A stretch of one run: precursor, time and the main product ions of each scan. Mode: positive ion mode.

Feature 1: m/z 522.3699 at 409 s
ion 184.071: 100; ion 104.107: 34; ion 86.096: 11; ion 339.287: 7; ion 504.341: 6

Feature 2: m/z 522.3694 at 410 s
ion 184.073: 100; ion 104.107: 47; ion 125.000: 10; ion 86.096: 9; ion 339.290: 9; ion 166.065: 6;
ion 105.110: 6; ion 185.077: 5; ion 195.095: 4; ion 505.348: 3; ion 99.045: 3; ion 153.097: 3;
ion 186.076: 2; ion 343.074: 2

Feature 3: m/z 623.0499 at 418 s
ion 540.007: 100; ion 477.990: 37; ion 558.016: 31; ion 393.971: 21; ion 455.988: 20; ion 413.976: 17;
ion 475.991: 16; ion 541.008: 13; ion 415.974: 8; ion 331.952: 7; ion 351.962: 6; ion 457.980: 5;
ion 333.952: 5; ion 289.945: 4; ion 559.022: 4; ion 353.956: 4; ion 478.988: 4

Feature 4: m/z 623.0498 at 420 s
ion 540.006: 100; ion 477.989: 47; ion 558.019: 36; ion 475.994: 27; ion 393.969: 20; ion 455.986: 17;
ion 415.972: 14; ion 331.957: 13; ion 413.978: 13; ion 541.002: 10; ion 457.987: 8; ion 289.943: 6;
ion 351.959: 5; ion 478.988: 5; ion 353.957: 5; ion 292.926: 4; ion 291.940: 4

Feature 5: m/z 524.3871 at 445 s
ion 184.073: 100; ion 104.106: 37; ion 341.303: 20; ion 125.000: 18; ion 342.297: 7; ion 292.998: 7;
ion 185.076: 6; ion 98.983: 6; ion 354.303: 5; ion 82.944: 5

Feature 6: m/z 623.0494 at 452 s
ion 540.005: 100; ion 477.991: 34; ion 558.017: 29; ion 475.992: 19; ion 393.972: 19; ion 455.986: 17;
ion 541.009: 15; ion 413.972: 12; ion 415.972: 11; ion 331.953: 10; ion 457.984: 6; ion 351.960: 6;
ion 478.990: 6; ion 395.969: 5; ion 289.943: 4

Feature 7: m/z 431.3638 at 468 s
ion 151.075: 100; ion 90.976: 13; ion 152.076: 13; ion 123.081: 8; ion 191.105: 7; ion 205.130: 7;
ion 312.296: 6; ion 202.096: 6; ion 123.040: 6; ion 165.093: 5

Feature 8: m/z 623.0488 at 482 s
ion 540.008: 100; ion 477.990: 38; ion 558.019: 34; ion 393.973: 22; ion 475.993: 20; ion 455.988: 19;
ion 331.953: 12; ion 413.977: 10; ion 541.015: 10; ion 415.969: 9; ion 289.942: 6; ion 351.962: 6;
ion 373.961: 5; ion 269.935: 5; ion 333.949: 5; ion 395.969: 5

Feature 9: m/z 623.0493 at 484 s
ion 540.007: 100; ion 477.990: 33; ion 558.016: 26; ion 393.972: 18; ion 475.996: 17; ion 455.986: 14;
ion 541.008: 13; ion 413.981: 11; ion 415.975: 10; ion 351.958: 7; ion 331.956: 6; ion 125.993: 5;
ion 353.952: 5; ion 289.944: 5; ion 373.967: 4; ion 457.986: 4; ion 290.928: 4

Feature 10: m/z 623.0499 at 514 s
ion 540.007: 100; ion 477.989: 45; ion 558.014: 29; ion 475.991: 25; ion 455.984: 23; ion 393.972: 18;
ion 415.977: 15; ion 413.978: 14; ion 331.955: 13; ion 541.012: 11; ion 351.963: 7; ion 291.939: 7;
ion 457.981: 6; ion 478.983: 5; ion 476.996: 5; ion 353.956: 5

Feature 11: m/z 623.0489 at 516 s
ion 540.008: 100; ion 477.990: 39; ion 558.016: 32; ion 475.994: 24; ion 455.989: 22; ion 541.016: 19;
ion 393.969: 14; ion 415.974: 13; ion 413.979: 10; ion 125.991: 8; ion 331.960: 7; ion 457.988: 6;
ion 351.957: 6; ion 248.976: 5; ion 394.975: 5

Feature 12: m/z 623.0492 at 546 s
ion 540.007: 100; ion 477.992: 32; ion 558.020: 28; ion 475.989: 17; ion 393.974: 15; ion 415.974: 14;
ion 455.990: 13; ion 413.975: 12; ion 373.964: 10; ion 541.008: 9; ion 331.956: 8; ion 353.963: 6;
ion 457.979: 5; ion 395.965: 5; ion 333.954: 5; ion 269.936: 5

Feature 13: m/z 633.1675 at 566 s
ion 251.128: 100; ion 137.056: 87; ion 369.202: 87; ion 631.484: 84; ion 226.949: 81; ion 356.074: 81;
ion 223.062: 80; ion 307.188: 75; ion 357.063: 72; ion 219.134: 68; ion 193.080: 65; ion 253.100: 65;
ion 239.128: 64; ion 405.339: 63; ion 200.951: 61; ion 383.168: 61; ion 294.862: 59; ion 347.792: 59

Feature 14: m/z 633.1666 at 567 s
ion 197.080: 100; ion 226.947: 91; ion 294.867: 84; ion 90.977: 63; ion 158.963: 63; ion 631.497: 52;
ion 107.967: 51; ion 211.094: 50; ion 356.072: 50; ion 93.070: 46; ion 153.054: 46; ion 351.144: 44;
ion 251.131: 44; ion 237.107: 42; ion 295.873: 39; ion 179.065: 36

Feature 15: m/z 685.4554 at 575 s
ion 137.056: 100; ion 237.108: 71; ion 385.194: 65; ion 209.115: 62; ion 197.080: 51; ion 311.146: 50;
ion 195.099: 44; ion 179.072: 43; ion 323.181: 37; ion 158.962: 35; ion 225.074: 34

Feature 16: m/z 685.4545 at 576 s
ion 253.110: 100; ion 218.924: 90; ion 216.921: 85; ion 226.955: 73; ion 193.079: 69; ion 195.104: 63;
ion 137.060: 61; ion 225.132: 57; ion 255.114: 55; ion 123.078: 52; ion 181.084: 50; ion 311.142: 49;
ion 64.978: 47; ion 123.039: 47; ion 251.124: 47; ion 126.068: 45; ion 209.077: 45; ion 275.194: 45

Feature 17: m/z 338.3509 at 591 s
ion 83.085: 100; ion 97.101: 90; ion 69.070: 77; ion 107.085: 68; ion 135.115: 65; ion 93.069: 65;
ion 121.101: 60; ion 81.069: 54; ion 100.077: 50; ion 95.085: 45; ion 109.102: 45; ion 111.080: 41;
ion 149.132: 38; ion 71.086: 34; ion 125.096: 31; ion 97.063: 30; ion 79.053: 26; ion 111.116: 26

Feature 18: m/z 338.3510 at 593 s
ion 69.070: 100; ion 83.085: 95; ion 97.101: 74; ion 93.070: 63; ion 107.085: 62; ion 95.085: 60;
ion 100.075: 55; ion 135.117: 49; ion 121.100: 46; ion 97.065: 45; ion 81.070: 44; ion 79.054: 39;
ion 109.101: 39; ion 111.080: 37; ion 114.091: 34; ion 86.060: 32; ion 71.085: 29; ion 149.133: 27

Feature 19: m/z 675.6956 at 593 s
ion 338.342: 100; ion 339.345: 27; ion 321.316: 26; ion 303.306: 14; ion 111.081: 7; ion 322.317: 6;
ion 97.102: 6; ion 135.114: 5; ion 198.185: 5; ion 123.116: 5; ion 128.106: 5; ion 304.310: 4;
ion 111.117: 4; ion 254.251: 4; ion 109.100: 4; ion 226.217: 4; ion 163.147: 4; ion 83.084: 3

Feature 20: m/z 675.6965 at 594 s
ion 338.342: 100; ion 339.344: 22; ion 321.315: 21; ion 303.304: 15; ion 322.317: 9; ion 135.116: 6;
ion 200.951: 6; ion 95.084: 6; ion 111.115: 5; ion 97.101: 5; ion 149.133: 5; ion 109.101: 4;
ion 83.086: 4; ion 128.107: 4; ion 153.129: 4; ion 123.043: 3; ion 170.152: 3; ion 177.162: 3

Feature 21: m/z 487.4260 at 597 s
ion 158.963: 100; ion 237.107: 69; ion 123.041: 55; ion 485.412: 39; ion 197.080: 36; ion 431.356: 34;
ion 137.057: 33; ion 90.980: 33; ion 223.091: 32; ion 121.065: 31; ion 121.105: 31; ion 193.087: 31;
ion 216.921: 31; ion 184.887: 30; ion 181.082: 29; ion 80.954: 28; ion 281.906: 27

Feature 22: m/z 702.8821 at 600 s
ion 226.950: 100; ion 430.910: 55; ion 362.924: 46; ion 701.334: 43; ion 699.366: 39; ion 209.077: 38;
ion 197.083: 26; ion 294.932: 25; ion 363.175: 25; ion 181.083: 25; ion 237.112: 25; ion 701.292: 24;
ion 367.181: 23; ion 397.178: 23; ion 239.091: 21; ion 475.232: 21; ion 167.029: 20; ion 307.144: 19

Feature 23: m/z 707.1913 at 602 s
ion 200.950: 100; ion 123.044: 92; ion 226.952: 60; ion 251.128: 56; ion 158.964: 44; ion 223.130: 37;
ion 223.092: 37; ion 307.151: 36; ion 357.068: 33; ion 225.069: 32; ion 121.062: 31; ion 405.194: 31;
ion 412.235: 31; ion 271.115: 30; ion 439.263: 30; ion 703.559: 30; ion 216.923: 29; ion 309.132: 29

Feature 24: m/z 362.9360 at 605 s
ion 90.976: 100; ion 158.965: 34; ion 237.110: 24; ion 226.950: 23; ion 193.083: 18; ion 361.146: 11;
ion 305.141: 11; ion 360.225: 11; ion 361.275: 11; ion 307.120: 9; ion 317.167: 9; ion 247.092: 9;
ion 195.099: 8; ion 307.145: 7; ion 209.075: 7; ion 91.980: 7; ion 221.112: 7; ion 121.059: 6

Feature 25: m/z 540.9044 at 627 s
ion 200.952: 100; ion 539.282: 32; ion 336.927: 29; ion 137.056: 17; ion 237.107: 12; ion 209.079: 11;
ion 251.129: 11; ion 123.042: 10; ion 293.137: 9; ion 355.130: 8; ion 226.956: 8; ion 325.161: 8;
ion 362.852: 7; ion 538.243: 7; ion 197.079: 7; ion 411.197: 7; ion 193.085: 7; ion 222.111: 7

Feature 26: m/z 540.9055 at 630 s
ion 200.951: 100; ion 539.281: 29; ion 336.926: 26; ion 123.038: 16; ion 251.127: 15; ion 158.964: 14;
ion 181.078: 13; ion 209.076: 12; ion 538.267: 11; ion 216.924: 10; ion 239.125: 8; ion 279.159: 8;
ion 295.150: 8; ion 226.953: 7; ion 425.219: 7; ion 193.085: 6; ion 223.095: 6; ion 291.157: 6

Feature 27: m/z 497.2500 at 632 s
ion 90.975: 100; ion 158.963: 40; ion 226.951: 38; ion 123.040: 25; ion 237.108: 18; ion 318.791: 17;
ion 83.059: 15; ion 121.060: 15; ion 197.076: 11; ion 195.100: 11; ion 181.080: 10; ion 337.125: 9;
ion 179.068: 9; ion 164.082: 8; ion 64.977: 8; ion 191.102: 8; ion 177.088: 8; ion 209.075: 8

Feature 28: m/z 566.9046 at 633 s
ion 226.951: 100; ion 158.962: 16; ion 362.921: 16; ion 565.301: 9; ion 565.339: 9; ion 123.040: 9;
ion 565.258: 8; ion 311.143: 8; ion 227.956: 7; ion 193.085: 7; ion 294.940: 7; ion 137.058: 7;
ion 211.092: 6; ion 181.082: 6; ion 237.152: 6; ion 235.128: 5; ion 265.141: 5; ion 321.135: 5

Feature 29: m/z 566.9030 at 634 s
ion 226.951: 100; ion 362.928: 18; ion 158.967: 15; ion 565.302: 14; ion 565.259: 13; ion 323.143: 8;
ion 123.040: 8; ion 294.937: 8; ion 90.976: 7; ion 209.075: 7; ion 435.230: 7; ion 205.049: 7;
ion 237.108: 6; ion 200.954: 6; ion 83.063: 6; ion 197.082: 5; ion 253.107: 5; ion 251.123: 5

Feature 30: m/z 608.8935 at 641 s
ion 200.952: 100; ion 181.082: 20; ion 123.042: 17; ion 409.183: 15; ion 137.058: 15; ion 197.075: 12;
ion 90.976: 10; ion 195.099: 10; ion 64.976: 9; ion 226.951: 9; ion 235.135: 8; ion 218.921: 8;
ion 249.105: 8; ion 193.083: 8; ion 353.193: 7; ion 158.962: 7; ion 221.110: 7; ion 191.067: 7

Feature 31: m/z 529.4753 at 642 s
ion 158.965: 100; ion 90.977: 72; ion 527.444: 50; ion 226.957: 38; ion 200.953: 34; ion 191.026: 33;
ion 209.074: 27; ion 223.100: 27; ion 137.055: 26; ion 239.086: 22; ion 265.102: 20; ion 311.145: 19;
ion 179.104: 17; ion 211.093: 15; ion 397.170: 14; ion 166.057: 13; ion 83.062: 13

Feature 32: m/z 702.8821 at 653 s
ion 226.951: 100; ion 430.916: 32; ion 362.927: 30; ion 701.366: 18; ion 216.920: 17; ion 699.582: 11;
ion 158.965: 10; ion 237.106: 8; ion 566.881: 8; ion 498.904: 8; ion 179.066: 7; ion 200.950: 7;
ion 381.177: 7; ion 309.134: 7; ion 323.140: 6; ion 197.073: 6; ion 431.914: 6; ion 281.144: 6

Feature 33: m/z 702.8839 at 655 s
ion 226.950: 100; ion 362.927: 20; ion 195.100: 14; ion 158.964: 13; ion 123.041: 12; ion 200.948: 10;
ion 137.058: 9; ion 216.920: 8; ion 311.145: 8; ion 701.370: 7; ion 227.958: 7; ion 643.581: 6;
ion 103.011: 6; ion 197.075: 6; ion 307.230: 5; ion 250.879: 5; ion 198.955: 5; ion 181.083: 5

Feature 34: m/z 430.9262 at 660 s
ion 90.976: 100; ion 158.963: 37; ion 226.953: 13; ion 221.114: 6; ion 428.302: 4; ion 263.126: 4;
ion 429.316: 4; ion 103.011: 4; ion 269.136: 4; ion 84.062: 3

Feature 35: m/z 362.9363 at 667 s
ion 90.976: 100; ion 158.964: 74; ion 226.951: 36; ion 361.274: 12; ion 123.041: 11; ion 277.132: 10;
ion 137.058: 10; ion 179.065: 9; ion 237.106: 8; ion 305.172: 8; ion 361.231: 8; ion 221.079: 7;
ion 159.967: 7; ion 303.197: 7; ion 307.120: 6; ion 361.148: 5; ion 277.181: 5; ion 295.161: 5

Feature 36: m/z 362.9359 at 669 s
ion 90.976: 100; ion 158.963: 83; ion 361.146: 15; ion 193.082: 12; ion 226.951: 12; ion 361.238: 8;
ion 237.107: 8; ion 293.132: 7; ion 307.149: 7; ion 249.110: 6; ion 305.206: 6; ion 305.135: 5;
ion 223.093: 5; ion 361.189: 5; ion 179.069: 5; ion 123.040: 4; ion 225.070: 4; ion 109.100: 4

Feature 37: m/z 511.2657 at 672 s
ion 123.042: 100; ion 509.249: 76; ion 137.057: 55; ion 237.108: 52; ion 209.080: 50; ion 90.977: 41;
ion 121.062: 38; ion 256.265: 33; ion 80.948: 33; ion 197.078: 33; ion 132.986: 32; ion 295.152: 31;
ion 283.262: 31; ion 158.964: 27; ion 223.095: 27; ion 175.033: 26; ion 83.062: 26; ion 181.083: 26

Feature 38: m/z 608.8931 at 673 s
ion 200.952: 100; ion 336.931: 24; ion 237.111: 14; ion 226.952: 12; ion 193.082: 10; ion 123.040: 8;
ion 481.239: 7; ion 137.056: 6; ion 64.977: 6; ion 235.095: 5; ion 404.913: 5; ion 605.341: 5;
ion 283.119: 5; ion 209.074: 5; ion 255.120: 4; ion 181.086: 4; ion 197.079: 4; ion 251.127: 4

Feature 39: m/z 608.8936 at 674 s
ion 200.952: 100; ion 336.929: 20; ion 197.076: 14; ion 137.057: 13; ion 179.104: 11; ion 237.112: 10;
ion 123.041: 10; ion 163.073: 10; ion 295.116: 8; ion 90.978: 7; ion 177.090: 7; ion 64.978: 7;
ion 158.961: 6; ion 219.096: 6; ion 407.208: 6; ion 80.948: 6; ion 153.053: 6; ion 363.181: 5

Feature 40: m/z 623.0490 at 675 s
ion 226.951: 100; ion 540.003: 45; ion 216.925: 40; ion 158.964: 32; ion 477.996: 23; ion 558.007: 21;
ion 197.077: 17; ion 200.952: 15; ion 331.951: 11; ion 218.918: 11; ion 351.170: 11; ion 90.973: 9;
ion 415.969: 9; ion 83.059: 9; ion 362.917: 9; ion 137.055: 9; ion 227.956: 9; ion 237.105: 8

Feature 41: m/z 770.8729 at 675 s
ion 226.951: 100; ion 362.928: 38; ion 430.914: 24; ion 216.922: 23; ion 90.976: 12; ion 158.964: 10;
ion 309.170: 9; ion 294.941: 8; ion 336.929: 7; ion 498.893: 7; ion 767.682: 6; ion 349.156: 6;
ion 397.189: 6; ion 184.883: 6; ion 182.084: 6; ion 431.879: 6; ion 253.140: 5; ion 251.093: 5

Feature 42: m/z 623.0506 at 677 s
ion 540.007: 100; ion 226.952: 68; ion 158.963: 33; ion 558.014: 30; ion 216.923: 27; ion 477.993: 24;
ion 393.972: 14; ion 455.989: 14; ion 200.952: 14; ion 181.081: 12; ion 221.115: 12; ion 475.989: 11;
ion 295.148: 11; ion 80.948: 10; ion 352.898: 10; ion 123.041: 10; ion 195.099: 10; ion 413.984: 10

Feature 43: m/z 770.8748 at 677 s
ion 226.951: 100; ion 362.927: 27; ion 430.908: 25; ion 158.962: 20; ion 216.920: 13; ion 294.940: 12;
ion 137.060: 8; ion 200.948: 8; ion 767.673: 8; ion 135.077: 8; ion 211.092: 7; ion 237.108: 7;
ion 123.041: 7; ion 308.153: 7; ion 311.145: 7; ion 336.922: 6; ion 90.975: 6; ion 314.124: 6

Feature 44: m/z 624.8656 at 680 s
ion 622.029: 100; ion 540.006: 18; ion 623.031: 15; ion 226.951: 6; ion 477.986: 6; ion 216.922: 4;
ion 558.012: 3; ion 158.964: 3; ion 123.042: 3; ion 475.992: 3; ion 455.992: 2; ion 415.973: 2

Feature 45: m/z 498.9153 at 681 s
ion 226.950: 100; ion 158.964: 30; ion 90.977: 24; ion 237.108: 12; ion 497.267: 8; ion 123.040: 7;
ion 227.954: 7; ion 137.055: 5; ion 253.102: 5; ion 179.067: 5; ion 195.098: 5; ion 181.083: 5;
ion 83.060: 4; ion 193.086: 4; ion 367.177: 4; ion 209.078: 3; ion 267.136: 3; ion 283.112: 3

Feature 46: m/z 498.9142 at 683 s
ion 226.951: 100; ion 158.963: 61; ion 90.975: 12; ion 123.041: 11; ion 237.109: 10; ion 497.238: 10;
ion 181.083: 9; ion 179.069: 6; ion 369.188: 5; ion 193.083: 5; ion 309.165: 5; ion 195.098: 4;
ion 165.051: 4; ion 362.928: 4; ion 496.219: 4; ion 137.057: 4; ion 211.096: 4; ion 267.116: 3

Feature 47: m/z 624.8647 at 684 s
ion 622.029: 100; ion 540.005: 17; ion 623.034: 13; ion 226.951: 11; ion 216.921: 7; ion 558.015: 5;
ion 477.990: 4; ion 158.964: 4; ion 90.978: 3; ion 123.041: 3; ion 200.950: 3; ion 193.091: 2;
ion 237.111: 2; ion 415.976: 2; ion 393.972: 2

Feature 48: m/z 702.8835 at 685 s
ion 226.951: 100; ion 362.927: 27; ion 158.966: 21; ion 200.950: 11; ion 700.631: 10; ion 165.052: 8;
ion 430.912: 8; ion 298.976: 7; ion 671.375: 7; ion 393.226: 6; ion 237.108: 5; ion 699.617: 5;
ion 253.101: 5; ion 294.936: 5; ion 193.083: 5; ion 227.955: 5; ion 699.553: 5; ion 367.029: 4

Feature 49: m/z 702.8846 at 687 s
ion 226.951: 100; ion 362.926: 32; ion 671.385: 13; ion 158.963: 13; ion 200.953: 11; ion 227.952: 11;
ion 90.976: 9; ion 251.126: 8; ion 294.929: 7; ion 430.904: 7; ion 253.102: 6; ion 123.041: 6;
ion 699.608: 6; ion 132.988: 6; ion 195.096: 5; ion 699.359: 5; ion 699.574: 5; ion 197.081: 5

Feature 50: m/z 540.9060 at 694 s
ion 200.952: 100; ion 123.041: 19; ion 193.082: 12; ion 251.123: 11; ion 256.262: 11; ion 335.181: 11;
ion 64.978: 10; ion 237.111: 10; ion 539.283: 9; ion 311.295: 9; ion 90.975: 8; ion 158.962: 7;
ion 267.115: 7; ion 155.069: 7; ion 538.260: 7; ion 249.114: 7; ion 216.925: 6; ion 226.952: 6

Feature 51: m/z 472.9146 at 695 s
ion 200.951: 100; ion 123.041: 17; ion 209.080: 15; ion 471.244: 10; ion 132.986: 10; ion 193.087: 8;
ion 137.056: 8; ion 471.325: 8; ion 407.197: 7; ion 267.124: 7; ion 237.112: 6; ion 339.141: 6;
ion 135.001: 6; ion 259.099: 6; ion 64.977: 6; ion 285.128: 6; ion 325.152: 6; ion 216.925: 5

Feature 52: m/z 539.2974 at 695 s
ion 200.951: 100; ion 64.977: 17; ion 237.109: 15; ion 311.291: 15; ion 223.095: 13; ion 123.040: 11;
ion 193.081: 11; ion 256.269: 9; ion 158.962: 8; ion 537.273: 8; ion 537.327: 7; ion 235.131: 7;
ion 197.081: 7; ion 265.105: 6; ion 312.296: 6; ion 253.111: 6; ion 311.148: 6; ion 293.155: 6

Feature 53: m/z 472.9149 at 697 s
ion 200.952: 100; ion 197.077: 11; ion 137.058: 11; ion 209.077: 11; ion 471.327: 8; ion 211.096: 8;
ion 179.068: 8; ion 311.143: 8; ion 147.003: 7; ion 267.116: 6; ion 132.988: 6; ion 80.949: 6;
ion 64.977: 6; ion 195.102: 5; ion 201.956: 5; ion 223.093: 5; ion 271.129: 5; ion 367.157: 5

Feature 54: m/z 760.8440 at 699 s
ion 226.950: 100; ion 352.899: 34; ion 216.922: 29; ion 158.963: 23; ion 90.977: 21; ion 218.920: 19;
ion 362.924: 18; ion 200.952: 14; ion 354.893: 13; ion 123.039: 12; ion 211.096: 12; ion 430.918: 11;
ion 697.646: 11; ion 758.382: 10; ion 420.884: 10; ion 269.137: 9; ion 757.380: 9; ion 164.079: 8

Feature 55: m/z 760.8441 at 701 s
ion 226.951: 100; ion 216.922: 28; ion 352.896: 24; ion 420.880: 21; ion 362.922: 19; ion 158.964: 13;
ion 200.954: 11; ion 218.919: 10; ion 430.911: 9; ion 422.883: 8; ion 336.928: 8; ion 354.888: 8;
ion 757.633: 8; ion 369.190: 7; ion 757.691: 7; ion 697.657: 7; ion 101.071: 6; ion 235.088: 6

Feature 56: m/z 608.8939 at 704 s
ion 200.952: 100; ion 90.975: 14; ion 336.926: 14; ion 123.041: 10; ion 335.185: 7; ion 237.109: 7;
ion 295.150: 6; ion 249.115: 6; ion 607.293: 6; ion 165.089: 6; ion 209.079: 6; ion 337.172: 5;
ion 607.339: 5; ion 235.128: 5; ion 293.140: 5; ion 267.116: 5; ion 211.100: 5; ion 177.088: 4

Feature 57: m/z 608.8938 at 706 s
ion 200.951: 100; ion 226.952: 20; ion 158.962: 11; ion 181.081: 11; ion 123.041: 10; ion 336.928: 10;
ion 64.977: 9; ion 193.085: 8; ion 423.201: 7; ion 291.117: 7; ion 271.113: 6; ion 166.061: 6;
ion 221.114: 6; ion 90.976: 6; ion 351.169: 6; ion 211.096: 6; ion 209.077: 6; ion 137.057: 5

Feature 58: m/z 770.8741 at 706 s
ion 226.952: 100; ion 362.924: 39; ion 158.966: 25; ion 430.913: 21; ion 216.922: 11; ion 294.940: 10;
ion 197.079: 10; ion 200.952: 9; ion 195.099: 9; ion 123.041: 8; ion 336.925: 8; ion 295.150: 8;
ion 103.015: 8; ion 768.726: 8; ion 227.953: 7; ion 279.153: 7; ion 255.122: 6; ion 90.973: 6

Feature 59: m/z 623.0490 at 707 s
ion 540.005: 100; ion 226.952: 63; ion 216.925: 43; ion 158.964: 37; ion 477.990: 36; ion 293.135: 22;
ion 195.098: 20; ion 455.982: 20; ion 558.019: 16; ion 415.972: 16; ion 621.416: 14; ion 307.152: 14;
ion 237.106: 13; ion 475.995: 13; ion 123.041: 12; ion 352.894: 12; ion 487.237: 11; ion 295.149: 10

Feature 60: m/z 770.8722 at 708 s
ion 226.951: 100; ion 362.924: 41; ion 430.913: 25; ion 294.939: 20; ion 200.952: 12; ion 237.106: 12;
ion 193.082: 8; ion 179.068: 8; ion 123.042: 8; ion 132.989: 7; ion 158.964: 7; ion 155.065: 6;
ion 421.216: 6; ion 90.977: 6; ion 498.905: 6; ion 367.174: 6; ion 193.126: 5; ion 209.083: 5

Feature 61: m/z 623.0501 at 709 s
ion 540.007: 100; ion 226.950: 71; ion 216.921: 51; ion 477.988: 33; ion 558.017: 29; ion 158.964: 18;
ion 237.112: 16; ion 90.976: 16; ion 209.076: 14; ion 200.952: 14; ion 323.146: 14; ion 123.040: 13;
ion 455.989: 12; ion 619.452: 11; ion 195.099: 10; ion 331.955: 10; ion 415.966: 10; ion 541.004: 10

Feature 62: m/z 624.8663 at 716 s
ion 622.027: 100; ion 623.033: 17; ion 540.004: 12; ion 226.953: 10; ion 216.924: 6; ion 158.963: 5;
ion 477.991: 5; ion 558.020: 4; ion 137.056: 4; ion 123.042: 3; ion 200.952: 3; ion 475.990: 3;
ion 237.108: 3; ion 249.112: 2; ion 541.009: 2; ion 218.922: 2

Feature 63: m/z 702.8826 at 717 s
ion 226.951: 100; ion 362.927: 17; ion 158.965: 17; ion 90.976: 13; ion 430.913: 10; ion 200.952: 8;
ion 216.922: 7; ion 195.100: 5; ion 123.040: 5; ion 137.056: 5; ion 293.134: 4; ion 294.935: 4;
ion 64.977: 4; ion 193.086: 4; ion 699.601: 3; ion 394.880: 3; ion 124.086: 3; ion 701.331: 3

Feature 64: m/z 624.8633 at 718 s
ion 622.030: 100; ion 623.032: 19; ion 226.952: 10; ion 216.923: 6; ion 540.000: 5; ion 558.018: 3;
ion 158.963: 3; ion 475.994: 3; ion 393.975: 2; ion 477.993: 2; ion 123.040: 2

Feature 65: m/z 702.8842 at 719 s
ion 226.951: 100; ion 362.926: 15; ion 158.963: 12; ion 294.940: 11; ion 200.953: 8; ion 193.084: 5;
ion 253.105: 5; ion 197.074: 5; ion 209.079: 4; ion 699.570: 4; ion 90.976: 4; ion 267.119: 4;
ion 430.915: 4; ion 177.085: 3; ion 311.152: 3; ion 249.099: 3; ion 135.001: 3; ion 83.059: 2

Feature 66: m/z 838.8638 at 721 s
ion 226.952: 100; ion 362.926: 78; ion 430.915: 69; ion 294.940: 20; ion 498.905: 16; ion 158.962: 10;
ion 298.974: 9; ion 228.955: 8; ion 100.960: 8; ion 295.151: 8; ion 137.056: 7; ion 123.045: 7;
ion 179.069: 7; ion 200.951: 7; ion 566.876: 7; ion 253.106: 6; ion 446.907: 5; ion 364.939: 5

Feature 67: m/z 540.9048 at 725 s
ion 200.952: 100; ion 137.057: 21; ion 226.949: 16; ion 195.101: 15; ion 311.301: 14; ion 223.094: 13;
ion 256.260: 12; ion 181.085: 11; ion 163.073: 11; ion 251.125: 11; ion 221.123: 10; ion 237.109: 10;
ion 197.077: 9; ion 235.129: 8; ion 336.930: 8; ion 211.094: 8; ion 90.976: 8; ion 335.185: 8

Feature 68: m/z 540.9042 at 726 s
ion 200.952: 100; ion 123.040: 15; ion 237.108: 12; ion 181.082: 12; ion 193.083: 11; ion 311.296: 11;
ion 539.271: 10; ion 336.924: 10; ion 90.977: 8; ion 293.143: 8; ion 235.127: 8; ion 251.122: 8;
ion 283.264: 7; ion 197.076: 7; ion 256.259: 7; ion 64.978: 6; ion 191.067: 6; ion 121.062: 6

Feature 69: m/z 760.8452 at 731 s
ion 226.951: 100; ion 362.925: 20; ion 216.922: 18; ion 420.885: 18; ion 352.899: 16; ion 200.951: 12;
ion 430.917: 10; ion 90.976: 10; ion 354.894: 8; ion 123.043: 8; ion 488.878: 7; ion 163.071: 7;
ion 197.079: 7; ion 221.118: 7; ion 422.881: 7; ion 158.964: 7; ion 757.402: 6; ion 218.917: 6

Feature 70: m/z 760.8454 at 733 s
ion 226.950: 100; ion 216.922: 35; ion 352.900: 34; ion 420.882: 26; ion 123.040: 20; ion 200.950: 18;
ion 158.964: 15; ion 336.921: 15; ion 181.083: 12; ion 488.872: 12; ion 362.928: 12; ion 197.079: 9;
ion 179.068: 9; ion 697.644: 8; ion 422.882: 8; ion 284.911: 8; ion 391.188: 7; ion 137.055: 7

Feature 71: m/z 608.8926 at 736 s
ion 200.952: 100; ion 336.926: 16; ion 226.951: 14; ion 237.108: 9; ion 123.039: 8; ion 181.082: 8;
ion 607.293: 7; ion 64.977: 7; ion 193.086: 6; ion 121.061: 5; ion 253.144: 5; ion 251.126: 5;
ion 404.910: 5; ion 298.139: 5; ion 158.962: 5; ion 209.078: 5; ion 207.101: 5; ion 179.067: 4

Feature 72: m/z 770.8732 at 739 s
ion 226.952: 100; ion 362.925: 36; ion 430.912: 20; ion 294.939: 16; ion 298.976: 7; ion 397.240: 6;
ion 90.976: 6; ion 227.956: 6; ion 295.153: 6; ion 209.083: 5; ion 767.722: 5; ion 367.225: 5;
ion 200.947: 5; ion 293.132: 5; ion 768.630: 5; ion 369.184: 5; ion 137.056: 5; ion 336.929: 4

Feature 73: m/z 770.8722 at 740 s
ion 226.950: 100; ion 430.914: 31; ion 362.927: 27; ion 158.964: 13; ion 216.919: 12; ion 200.951: 11;
ion 498.896: 9; ion 235.131: 9; ion 209.077: 7; ion 431.920: 7; ion 311.145: 7; ion 179.064: 7;
ion 323.184: 7; ion 193.081: 5; ion 404.915: 5; ion 279.123: 5; ion 227.958: 5; ion 336.925: 5

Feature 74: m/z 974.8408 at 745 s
ion 226.952: 100; ion 430.915: 60; ion 362.927: 45; ion 702.864: 24; ion 498.901: 22; ion 566.891: 18;
ion 634.872: 14; ion 770.849: 14; ion 158.964: 12; ion 311.146: 11; ion 216.921: 10; ion 556.856: 9;
ion 420.880: 8; ion 472.901: 8; ion 294.939: 8; ion 200.952: 8; ion 608.876: 8; ion 624.850: 7

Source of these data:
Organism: Homo sapiens
Mass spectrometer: maXis
This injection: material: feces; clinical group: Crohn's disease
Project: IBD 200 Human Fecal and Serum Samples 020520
